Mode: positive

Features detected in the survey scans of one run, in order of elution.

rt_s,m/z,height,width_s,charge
908,648.645,2.6e1,12,-
908,635.626,1.8e1,5,-
908,516.352,1.4e1,3,-
908,301.150,1.3e1,5,-
909,559.375,4.0e1,5,-
909,624.645,2.8e1,6,-
909,588.545,2.1e1,5,-
909,535.514,1.5e1,7,-
909,138.982,3.5e1,15,-
909,927.231,1.8e1,10,-
909,625.629,1.5e1,8,-
910,578.571,4.1e1,4,-
910,644.613,2.4e1,11,-
910,512.512,2.3e1,5,-
910,313.904,1.8e1,5,-
910,509.483,1.8e1,6,-
910,649.648,1.8e1,7,-
910,558.502,1.8e1,5,-
910,579.562,1.7e1,6,-
910,691.468,1.7e1,4,-
910,556.592,1.5e1,4,-
910,504.458,1.2e1,5,-
910,111.621,1.2e1,5,-
910,582.233,1.1e1,4,-
910,453.785,3.8e1,17,-
910,594.598,3.1e1,6,-
910,562.541,2.9e1,7,-
910,124.967,1.8e1,16,-
910,102.507,1.6e1,10,-
910,185.989,1.6e1,4,-
910,642.611,1.2e1,4,-
911,572.511,2.0e1,5,-
911,611.626,1.3e1,7,-
911,311.258,1.2e1,5,-
911,647.615,1.0e1,4,-
911,117.961,3.4e1,8,-
911,540.554,3.2e1,8,-
911,146.986,2.0e1,3,-
911,603.564,1.9e1,6,-
911,163.989,1.5e1,4,-
911,565.546,1.5e1,4,-
911,178.991,1.3e1,8,-
912,101.507,4.4e1,41,-
912,551.520,1.9e1,8,-
912,244.891,1.5e1,4,-
912,207.020,1.3e1,5,-
912,142.992,4.5e1,22,-
912,620.610,3.6e1,22,-
912,548.517,3.5e1,7,-
912,110.018,3.3e1,42,-
912,554.560,3.2e1,3,-
912,592.576,3.1e1,6,-
912,650.655,3.0e1,12,-
912,574.524,2.7e1,4,-
912,638.658,2.1e1,6,-
912,652.661,2.1e1,3,-
912,624.660,1.8e1,3,-
912,927.248,1.6e1,7,-
913,564.546,4.6e1,15,-
913,621.612,2.9e1,6,-
913,529.254,2.7e1,4,-
913,559.390,2.7e1,7,-
913,100.962,2.5e1,4,-
913,532.488,2.4e1,5,-
913,546.497,2.4e1,5,-
913,660.652,2.1e1,5,-
913,674.662,2.1e1,19,1
913,468.452,1.7e1,5,-
913,521.480,1.6e1,4,-
913,559.514,1.2e1,6,-
913,465.249,1.2e1,3,-
913,508.270,4.3e1,15,-
913,538.536,3.4e1,12,-
913,588.551,2.3e1,4,-
913,256.919,2.0e1,5,-
913,513.515,1.3e1,7,-
914,608.605,4.5e1,5,-
914,540.543,3.3e1,8,-
914,114.016,2.9e1,39,-
914,482.466,2.3e1,5,-
914,510.397,2.3e1,7,-
914,154.968,1.7e1,6,-
914,470.483,1.2e1,5,-
914,639.182,1.2e1,3,-
914,494.815,3.3e1,6,-
914,113.965,2.4e1,5,-
914,542.200,1.8e1,6,-
914,678.691,1.7e1,7,-
914,229.146,1.3e1,6,-
914,102.131,1.2e1,4,-
914,302.902,1.1e1,4,-
915,552.546,5.0e1,5,-
915,536.522,4.4e1,15,-
915,508.492,3.2e1,11,-
915,167.987,2.2e1,9,-
915,692.710,1.8e1,6,-
915,556.575,1.5e1,4,-
915,566.558,4.1e1,4,-
915,101.010,4.0e1,43,-
915,524.515,3.8e1,3,1
